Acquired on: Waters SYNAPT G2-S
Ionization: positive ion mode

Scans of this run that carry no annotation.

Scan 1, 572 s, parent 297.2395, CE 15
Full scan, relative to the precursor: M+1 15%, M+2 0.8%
Large: 210.9660	230.1922	245.2025	256.2649 | Medium: 122.0985	170.0944	184.8896	197.0731	254.0656	259.9088	293.1490

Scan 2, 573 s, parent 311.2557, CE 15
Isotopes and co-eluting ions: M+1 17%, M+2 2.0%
Large: 102.0726	108.1441	133.8710	137.1822	183.0977	271.0923	311.2545 | Medium: 112.9289	118.0403	121.1056	139.8651	184.1357	206.7587	229.1259	234.9446	244.8085	284.0904	302.7233

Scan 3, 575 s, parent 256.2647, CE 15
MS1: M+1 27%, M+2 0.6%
Large: 100.0932	134.0285	199.0847	256.2622 | Medium: 100.1190	106.0642	163.1011	174.0921	178.0795	182.9974	201.0993	201.1278	207.9505	226.1352	227.1321	241.1004

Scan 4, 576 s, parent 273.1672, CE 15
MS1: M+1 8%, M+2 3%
Large: 176.1474	187.0938	213.1002	273.1655 | Medium: 130.0644	131.0736	134.0694	147.0873	148.0776	150.0991	181.0852	190.1539	201.1157	203.1651	232.1263	254.1318	257.0778

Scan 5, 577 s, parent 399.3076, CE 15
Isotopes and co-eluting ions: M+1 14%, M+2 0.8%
Large: 399.3085 | Small: 105.0477	111.0329	111.0393	119.9287	169.8285	177.0181	228.2011	250.7151	257.9572	271.1414	283.2614	315.9686	317.1518	344.1927	348.7112	365.3820	369.1071

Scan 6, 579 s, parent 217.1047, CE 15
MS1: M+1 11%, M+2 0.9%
Large: 111.0800	118.0665	134.0977	138.1284	159.0821	174.0892	176.0917	185.1040	203.0856	217.1039

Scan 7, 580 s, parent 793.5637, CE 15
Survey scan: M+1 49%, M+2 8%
Large: 793.5634 | Small: 574.2734

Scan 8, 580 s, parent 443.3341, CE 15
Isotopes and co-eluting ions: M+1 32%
Large: 106.9507	131.0896	152.0339	186.9084	202.8697	215.0701	242.0072	322.9565	371.1850	400.1618	400.2239	405.2462	443.3313 | Medium: 145.9840	241.0426	241.9104	287.9965	383.1789

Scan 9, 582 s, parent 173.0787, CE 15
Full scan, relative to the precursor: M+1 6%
Large: 117.0560	130.0664	134.0062	137.0977	147.0929	149.0859	161.8806 | Medium: 114.0994	142.0655	144.0767

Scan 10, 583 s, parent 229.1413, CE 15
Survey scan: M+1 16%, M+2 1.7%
Large: 147.0775	174.1282	190.1085	229.1415 | Medium: 134.0959	139.0298	142.0864	144.0836	157.8339	160.1130	185.1093	189.1169	213.1158

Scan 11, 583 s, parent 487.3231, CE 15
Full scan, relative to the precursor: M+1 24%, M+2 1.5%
Large: 487.3235 | Medium: 109.9666	157.9933	218.9196	224.0302	234.8966	308.2963	336.9338	343.1324	362.1907	362.8439	376.2458	416.2488	419.2189	429.2927	482.4891 | Small: 158.9646	354.0020

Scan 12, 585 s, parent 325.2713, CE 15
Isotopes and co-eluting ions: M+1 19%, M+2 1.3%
Large: 325.2709 | Medium: 115.8391	160.8190	168.0407	174.9419	188.9411	197.1712	201.2038	203.8036	226.7606	231.7527	255.2688	259.7994	260.0892	287.1893	290.1420	319.0722	320.0012

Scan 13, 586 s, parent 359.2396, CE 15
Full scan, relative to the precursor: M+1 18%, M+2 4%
Large: 359.2405 | Small: 142.9734	184.8859	191.0952	198.0826	228.1134	231.0553	241.9635	256.1215	258.7322	268.3042	271.7247	288.0879	313.2007	333.7560	334.7267	341.0881

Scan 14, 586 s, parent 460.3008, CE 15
Large: 170.0896	258.8221	335.1150	374.3615	389.3062 | Medium: 112.8976	122.9221	154.9695	161.0144	272.0187	292.3448	311.1179	388.2910	405.6612	419.7970	425.2777	426.9009	460.3007

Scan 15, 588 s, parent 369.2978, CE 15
Large: 369.2966 | Medium: 181.9886	260.1599 | Small: 102.0554	134.0183	166.0826	184.8939	200.8681	203.0037	216.8421	260.0205	298.2840	312.3265	322.6623	325.3215	332.1888

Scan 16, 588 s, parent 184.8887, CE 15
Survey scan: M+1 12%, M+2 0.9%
Large: 154.0678	157.0772	157.9411	159.0859	168.0547

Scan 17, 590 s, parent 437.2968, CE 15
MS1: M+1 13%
Large: 437.2967 | Small: 125.1433	135.1083	168.0021	189.1891	197.1150	207.9132	246.2617	255.9333	257.0668	269.8156	276.8121	291.2304	351.0472	365.0058	385.3371	398.4121	405.3257

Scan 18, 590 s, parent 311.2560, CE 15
Large: 115.0548	183.9634	210.1109	298.1921 | Medium: 148.0085	261.7285	266.1898	287.8602	294.2089	311.2592

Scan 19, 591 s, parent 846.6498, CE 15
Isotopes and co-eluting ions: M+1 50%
Large: 189.1476	441.1572	846.6453 | Medium: 167.0675	173.1501	173.1557	234.9049	327.8296	355.7802	383.6826	388.1791	409.7464	423.9313	583.4719	621.7657	677.3261	731.4736	830.7235

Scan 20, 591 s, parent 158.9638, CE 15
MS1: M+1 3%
Large: 100.0759	116.0644	121.0882	130.0633	132.0827	142.0664	143.0702

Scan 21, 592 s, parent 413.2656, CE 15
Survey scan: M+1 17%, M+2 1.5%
Large: 180.1252	194.9606	216.0487	226.9345	302.1408	310.0996	323.1085	334.1281	346.6740	358.8480	371.1441	373.9812	387.1643	413.2705

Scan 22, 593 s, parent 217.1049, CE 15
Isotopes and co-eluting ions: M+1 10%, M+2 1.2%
Large: 123.0786	136.0235	145.0744	147.0814	147.0952	149.0046	157.9798	164.9029	171.1430	175.1114	179.1136	198.1568	203.1843	204.0794	208.2166	211.8163	217.1036 | Medium: 102.0753

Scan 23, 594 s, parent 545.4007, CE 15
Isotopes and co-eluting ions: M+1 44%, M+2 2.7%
Large: 153.9672	189.0218	249.2573	404.7057	416.2350	478.1811	483.7065	545.4003 | Medium: 188.9893	216.9278	217.0804	275.0048	278.1165	297.0299	300.8057	336.9019	343.1401	366.8129

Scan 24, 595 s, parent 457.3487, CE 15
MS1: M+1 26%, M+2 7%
Large: 457.3478 | Small: 131.1474	184.8883	184.9832	208.8917	222.9861	238.8773	274.1871	285.9973	302.1390	326.8397	340.1120	345.1997	356.3206	391.1322	453.1523

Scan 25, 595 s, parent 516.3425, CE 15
Large: 106.9530	133.0848	158.9631	165.0875	198.9975	226.9542	245.0754	252.8790	252.9991	289.8092	313.2085	344.8083	477.2927	481.8067	493.9758

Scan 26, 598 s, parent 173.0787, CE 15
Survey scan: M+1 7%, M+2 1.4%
Large: 117.0467	132.0798	137.0977	144.0803 | Medium: 104.0483	106.8762	126.9442	128.0598	130.0653	136.9050	145.0985	146.0212	146.9167	149.0846	151.9011	157.0443	168.8008	171.0222

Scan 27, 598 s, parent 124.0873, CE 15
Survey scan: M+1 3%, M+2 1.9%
Large: 124.0884 | Medium: 105.3807

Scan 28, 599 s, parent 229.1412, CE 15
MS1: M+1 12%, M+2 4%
Large: 117.0584	123.0951	132.0848	157.0881	172.0878	174.1069	213.1410	229.1426 | Medium: 110.0742	142.0894	146.0341	157.0772	171.0792	172.0764	175.0536	175.1085	178.0498	184.1028

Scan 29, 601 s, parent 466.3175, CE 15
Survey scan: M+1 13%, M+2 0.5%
Large: 466.3182 | Small: 115.8737	128.9536	271.9344	299.7254	309.3151	313.6805	342.4159	363.1687	378.0452	405.9084	408.4821	411.2228	421.9447	430.7697	443.7200	444.7621	447.2909

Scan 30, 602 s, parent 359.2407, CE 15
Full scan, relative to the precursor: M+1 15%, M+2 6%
Large: 359.2396 | Medium: 157.0511	216.9699	239.2819	261.8658	283.2981 | Small: 185.0571	211.2585	238.1012	256.1642	261.1335	290.0401	291.3069	297.8322	301.0707	334.2635	344.8076

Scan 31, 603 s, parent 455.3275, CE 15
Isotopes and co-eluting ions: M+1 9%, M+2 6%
Large: 184.8888 | Medium: 104.0616	173.1555	217.8300	220.0017	252.8791	264.2360	273.1676	328.9928	369.2623	382.8153	382.8623	387.2281	398.4319	408.3188	413.2579	413.2667	413.2755

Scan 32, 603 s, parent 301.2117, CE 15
Large: 117.0258	184.8884	187.0349	190.1201	202.1203	215.1564	217.1762	222.9453	232.1750	255.1537	260.1421 | Medium: 195.2094

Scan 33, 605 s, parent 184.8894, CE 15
Large: 100.0755	103.0127	104.0497	104.0884	107.9308	113.0638	116.8386	120.9277	143.0738	148.0033	155.0829	158.1308	167.1325	169.0876	171.0999	172.0952	173.9781	179.0310

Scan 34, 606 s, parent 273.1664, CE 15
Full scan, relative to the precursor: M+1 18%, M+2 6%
Large: 130.0884	131.0373	273.1690 | Medium: 107.0604	146.8673	149.1352	164.1207	167.0703	218.1579

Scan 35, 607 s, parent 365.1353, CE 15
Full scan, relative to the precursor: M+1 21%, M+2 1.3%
Large: 122.0606	243.1016	279.1200 | Medium: 321.2094	365.1315

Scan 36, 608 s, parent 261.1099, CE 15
Large: 143.1093	149.0844	160.0863	177.0894	200.1069	207.1349	244.8870 | Medium: 245.1624

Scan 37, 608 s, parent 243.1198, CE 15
Large: 124.0893	133.1002	153.0494	185.0946

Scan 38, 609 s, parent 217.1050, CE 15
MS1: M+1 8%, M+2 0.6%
Large: 110.9841	117.0560	117.9873	120.0807	129.8985	131.9749	137.0952	138.1727	142.1709	148.9208	149.8648	160.2038	161.1601	162.1882	168.9146	186.1487	188.0949	207.2292

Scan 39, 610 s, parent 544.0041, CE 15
Large: 216.9146	247.9175	274.9749	298.0524	319.9646	326.9280	330.9341	336.8737	378.2278	390.9874	411.6866	435.0292	446.9296	457.5115	467.9474	520.7180	532.5269	544.0051

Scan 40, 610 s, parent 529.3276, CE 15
Large: 529.3307 | Medium: 150.9759	163.0354	185.1787	242.9272	273.7892	280.0190	309.8473	320.6827	389.8007	395.0083	410.9711	434.1453	448.1668	482.9368	493.2505	495.3318	509.3952

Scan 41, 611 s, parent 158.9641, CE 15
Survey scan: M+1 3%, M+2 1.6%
Large: 117.0584	121.0743	143.0728	148.0629

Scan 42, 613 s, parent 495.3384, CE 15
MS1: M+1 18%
Large: 495.3380 | Small: 138.1721	143.0061	205.1987	212.2653	226.9599	322.8625	326.8947	379.7455	380.2427	387.2394	418.9153	442.0150	445.1367	453.8249	455.5459	455.8292	479.3958

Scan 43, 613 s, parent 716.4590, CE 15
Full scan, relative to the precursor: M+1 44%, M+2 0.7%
Large: 716.4596 | Small: 106.1026	106.9508	158.9649	177.1145	352.8707	418.1060	464.8980	490.7614	538.5585	587.2007	602.0368	632.1548	633.4815	635.7106	652.7029	669.0981	699.9952

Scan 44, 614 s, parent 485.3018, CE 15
Large: 103.0141	169.0863	174.9582	184.9775	216.9271	227.0300	227.9292	238.8775	264.1228	327.2970	374.4539	422.0044	449.2642	450.2470	459.7056 | Medium: 283.7820	370.2643	427.3059

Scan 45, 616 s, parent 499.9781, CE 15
Large: 158.9666	184.8880	431.2614	481.0824 | Medium: 135.0010	158.9623	161.0546	226.9481	296.8874	344.1408	384.0457	386.2330	423.2226	455.1836	467.3714	469.3498	475.1862

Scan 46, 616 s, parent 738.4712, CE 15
Large: 136.0500	158.9619	170.0155	193.0452	232.7557	255.9294	270.9792	317.1473	415.0409	416.2580	573.8927	672.9341	738.4682 | Medium: 264.9268	500.0509	641.8786	647.7075	659.2166

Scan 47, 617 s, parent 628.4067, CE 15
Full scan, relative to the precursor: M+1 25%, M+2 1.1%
Large: 628.4073 | Small: 167.8049	170.0611	209.0871	220.0310	270.0068	369.0851	388.0824	402.1858	435.2070	496.7465	517.3995	527.4631	549.0585	552.0393	554.8683	559.1298	579.5353

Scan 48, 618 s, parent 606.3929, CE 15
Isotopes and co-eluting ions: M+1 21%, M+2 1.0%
Large: 606.3917 | Small: 147.0686	213.1958	336.9348	352.0555	380.9874	397.4704	415.8163	418.7362	420.1985	463.8638	472.4869	500.0202	538.5661	563.7210	576.2662	594.8563	603.8300

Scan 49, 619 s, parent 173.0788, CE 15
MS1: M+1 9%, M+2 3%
Large: 103.0565	113.0381	117.0575	143.0725	144.0564	144.0774	145.0908	158.0960

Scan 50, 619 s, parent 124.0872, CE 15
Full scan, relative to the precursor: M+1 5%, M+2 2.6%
Large: 124.0856 | Medium: 124.0965

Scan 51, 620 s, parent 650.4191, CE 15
Large: 158.9679	214.0944	226.9536	400.9157	412.8131	421.3553	474.7119	514.8939	520.7156	583.0934	584.3807	585.4431	604.0322	634.2987 | Medium: 173.0180	344.0314	430.9317	537.7731

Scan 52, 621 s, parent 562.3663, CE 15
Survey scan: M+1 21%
Large: 562.3687 | Small: 208.8944	283.8684	297.6844	303.8401	309.7831	316.0776	340.1248	344.8128	453.9996	458.0153	461.2097	464.9921	471.7796	479.3307	511.2722	537.6891	560.2748

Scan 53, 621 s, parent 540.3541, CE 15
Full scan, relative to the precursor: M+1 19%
Large: 540.3541 | Small: 144.9270	201.2108	223.1508	268.8493	307.9356	311.8574	324.8998	330.1562	386.2053	398.2482	444.4105	471.2431	481.9804	489.9135	495.0167	495.3184	496.4332

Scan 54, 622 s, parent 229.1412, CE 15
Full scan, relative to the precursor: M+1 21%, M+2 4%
Large: 109.0631	124.0868	129.0559	131.0723	132.0408	142.0493	144.0809	151.0965	160.0913	161.0918	161.1092 | Medium: 189.1102	229.1440

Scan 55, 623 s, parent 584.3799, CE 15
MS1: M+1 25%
Large: 103.0141	128.9497	174.9420	184.8894	219.0821	360.9527	364.9326	406.0157	518.3347	518.8452 | Medium: 247.0963	294.8220	411.7618	477.4776	530.4131	553.3586

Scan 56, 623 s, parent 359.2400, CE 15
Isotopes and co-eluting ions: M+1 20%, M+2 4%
Large: 359.2376 | Medium: 239.1229	341.1857 | Small: 107.0751	120.0822	205.2236	267.1333	290.9936

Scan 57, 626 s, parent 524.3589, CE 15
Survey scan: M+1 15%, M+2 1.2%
Large: 524.3590 | Small: 184.8923	194.1366	237.9705	242.8386	252.8747	269.7001	270.7600	282.1443	322.2502	402.8553	411.2295	418.4325	456.3285	469.1194	501.7609	510.3528	520.1956

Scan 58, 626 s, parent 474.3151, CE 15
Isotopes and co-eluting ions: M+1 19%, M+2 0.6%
Large: 474.3157 | Medium: 142.9370	165.8220	171.0520	176.9937	273.0123	274.9052	295.0086	372.2315	376.8083	379.9090	383.1203	388.1556	406.3347	417.0130	440.8358	451.0055	457.3608

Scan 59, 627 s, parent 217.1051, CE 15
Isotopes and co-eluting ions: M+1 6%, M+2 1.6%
Large: 160.0882	188.8629	195.9439 | Medium: 142.0669	176.1078

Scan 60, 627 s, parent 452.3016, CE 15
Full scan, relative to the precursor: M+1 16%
Large: 452.3023 | Medium: 182.8906	216.2319	231.9602	353.1842	397.4836	413.2608 | Small: 137.8819	170.1125	236.2502	279.1200	301.1388	337.7289	346.8304	397.3442	413.6690

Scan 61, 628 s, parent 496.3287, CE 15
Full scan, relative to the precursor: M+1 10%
Large: 158.9632 | Medium: 168.1512	180.9594	199.0464	200.8593	226.9588	343.2252	359.2648	360.6758	365.0822	373.1196	391.1433	427.2119	440.2765	440.3130	468.1907	496.3249

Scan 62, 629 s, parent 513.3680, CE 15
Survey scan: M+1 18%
Large: 141.9816	184.8848	190.0033	244.9065	249.1554	280.9085	295.9640	324.2261	329.1909	345.0276	372.9594	436.0773	439.3229	444.3718	459.2245	471.3148	497.8714	511.5356

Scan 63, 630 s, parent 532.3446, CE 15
Large: 184.8868	202.8599	241.8798	281.0520	311.1125	324.9749	332.1160	343.1909	494.2055	501.6901	517.7236	521.2534	525.0430	532.3403 | Medium: 299.8627	406.2899	414.9360	514.0823

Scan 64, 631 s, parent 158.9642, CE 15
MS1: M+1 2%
Large: 117.0588	129.0783	143.0759

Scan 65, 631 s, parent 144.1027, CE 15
Large: 103.9550	105.9530	144.0999

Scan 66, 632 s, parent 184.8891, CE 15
Large: 114.9991	121.1219	127.0543	131.0585	134.0517	138.8807	154.0967	157.0883	165.1324	170.8902 | Medium: 103.9558	132.0530	132.0952	159.1263

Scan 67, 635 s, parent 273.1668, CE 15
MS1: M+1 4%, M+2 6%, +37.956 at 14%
Large: 121.0864	197.7971	230.1493	232.0814	273.1644 | Medium: 147.1010	157.0637	181.9106	228.0988

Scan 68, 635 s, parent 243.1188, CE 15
Large: 117.0585	118.0662	124.0893	144.0550	152.1051	157.0882	160.0699	161.1021	175.1076	181.0979	184.1124	184.8881	198.0797	227.1156

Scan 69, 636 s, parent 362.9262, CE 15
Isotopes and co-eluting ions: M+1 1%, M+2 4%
Large: 136.0768	225.1077 | Medium: 158.0306	200.8671	249.0448	299.0132	305.1541	311.0771	317.1547

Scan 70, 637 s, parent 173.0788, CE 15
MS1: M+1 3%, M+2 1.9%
Large: 106.0661	120.9352	121.9031	128.9288	132.0551	135.0704	143.8399	148.0888	156.1201	161.0574	170.8730 | Medium: 116.8354	132.1204	141.0852	150.0581	156.9132	162.0909	169.8347

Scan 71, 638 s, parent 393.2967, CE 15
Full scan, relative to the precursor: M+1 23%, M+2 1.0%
Large: 393.2975 | Medium: 332.9065 | Small: 119.0430	125.0224	149.0207	232.9937	241.0444	255.0089	269.7654	328.1496	330.8385	341.0510	355.1482	361.1812	366.7678	375.2290	377.2195

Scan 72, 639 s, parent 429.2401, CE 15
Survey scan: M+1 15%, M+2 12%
Large: 158.9675	226.9470	249.1048	356.2344	422.1422 | Medium: 158.9621	160.9698	233.0764	237.0470	308.1037	315.0991	345.3479	363.1357	371.3787	427.7062

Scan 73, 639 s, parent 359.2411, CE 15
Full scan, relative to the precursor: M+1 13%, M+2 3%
Large: 359.2388 | Small: 202.1328	219.9689	224.0286	270.3141	338.9967	339.2365

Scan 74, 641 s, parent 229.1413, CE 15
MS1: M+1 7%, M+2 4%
Large: 109.0466	134.0817	145.0701	154.9780	155.0330	165.9480	172.0967	175.8817	186.0901	189.1156	208.8752 | Medium: 132.0793	146.0976	229.1409
